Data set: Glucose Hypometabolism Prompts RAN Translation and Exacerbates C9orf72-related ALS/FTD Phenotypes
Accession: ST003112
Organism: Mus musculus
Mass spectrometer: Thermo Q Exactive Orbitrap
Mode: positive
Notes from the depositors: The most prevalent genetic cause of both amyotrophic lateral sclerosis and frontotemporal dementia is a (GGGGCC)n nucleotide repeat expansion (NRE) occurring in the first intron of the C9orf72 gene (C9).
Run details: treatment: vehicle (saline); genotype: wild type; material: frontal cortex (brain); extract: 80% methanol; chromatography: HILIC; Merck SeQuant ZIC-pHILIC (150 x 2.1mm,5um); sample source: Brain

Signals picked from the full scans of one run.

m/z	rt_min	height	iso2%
115.050	7.31	2.5e4	-
185.128	7.31	2.4e4	-
142.049	7.31	2.1e4	-
163.082	7.34	2.9e5	-
135.091	7.34	1.8e5	-
196.107	7.34	1.5e5	-
221.135	7.34	7.7e4	-
347.138	7.34	3.9e4	-
157.071	7.34	3.0e4	-
170.081	7.34	2.9e4	-
251.184	7.34	2.8e4	-
134.060	7.34	2.3e4	-
217.103	7.36	1.1e5	-
217.096	7.36	6.2e4	-
137.107	7.36	5.0e4	-
161.070	7.36	2.8e4	-
193.133	7.36	2.2e4	-
240.064	7.36	2.2e4	-
201.038	7.38	2.6e5	-
146.080	7.38	5.3e4	-
335.188	7.38	3.9e4	-
246.157	7.38	2.6e4	-
316.079	7.38	2.6e4	-
163.123	7.38	2.5e4	-
138.102	7.38	2.2e4	-
216.078	7.40	1.1e5	-
131.117	7.40	3.8e4	-
316.222	7.40	3.8e4	-
322.185	7.40	2.6e4	-
246.144	7.40	2.3e4	-
186.112	7.40	2.3e4	-
226.143	7.42	7.0e4	-
174.098	7.42	4.3e4	-
162.008	7.42	4.2e4	-
218.075	7.42	3.6e4	-
136.086	7.42	3.6e4	-
247.003	7.42	3.2e4	-
281.109	7.42	2.8e4	-
89.071	7.42	2.5e4	-
164.106	7.44	3.3e5	-
258.107	7.44	1.2e5	-
365.126	7.44	1.1e5	-
262.980	7.44	4.1e4	-
376.156	7.44	4.1e4	-
215.074	7.44	3.7e4	-
300.114	7.44	2.7e4	-
428.148	7.44	2.5e4	-
128.953	7.46	1.6e5	-
315.091	7.46	9.7e4	-
80.049	7.46	9.0e4	-
204.086	7.46	6.7e4	-
385.254	7.46	2.5e4	-
167.117	7.46	2.4e4	-
126.066	7.49	6.6e4	-
222.096	7.49	4.4e4	-
146.018	7.49	4.2e4	-
144.927	7.49	4.1e4	-
130.061	7.49	3.0e4	-
398.138	7.49	2.7e4	-
191.117	7.49	2.3e4	-
294.153	7.51	1.2e5	-
158.081	7.51	1.1e5	-
194.102	7.51	7.0e4	-
245.089	7.51	6.2e4	-
146.060	7.51	5.1e4	-
348.076	7.51	4.2e4	-
289.135	7.51	4.2e4	-
127.050	7.51	3.9e4	-
208.063	7.51	3.7e4	-
144.080	7.51	3.7e4	-
118.065	7.51	3.5e4	-
348.065	7.51	3.4e4	-
288.055	7.51	2.6e4	-
179.994	7.51	2.6e4	-
367.142	7.53	3.0e5	-
282.047	7.53	7.5e4	-
150.051	7.53	5.1e4	-
159.091	7.53	4.0e4	-
357.150	7.53	3.9e4	-
113.047	7.53	3.6e4	-
204.133	7.53	3.4e4	-
153.076	7.53	3.4e4	-
307.146	7.53	2.9e4	-
98.071	7.53	2.2e4	-
270.147	7.55	1.1e5	-
329.128	7.55	7.0e4	-
249.060	7.55	5.0e4	-
246.078	7.55	3.6e4	-
100.039	7.55	2.3e4	-
194.022	7.57	8.5e4	-
173.078	7.57	3.6e4	-
330.162	7.57	3.4e4	-
104.052	7.59	2.0e5	-
188.127	7.59	1.3e5	-
322.909	7.59	5.5e4	-
117.065	7.59	4.2e4	-
455.179	7.59	4.1e4	-
151.055	7.59	3.9e4	-
191.084	7.59	3.6e4	-
239.102	7.59	2.6e4	-
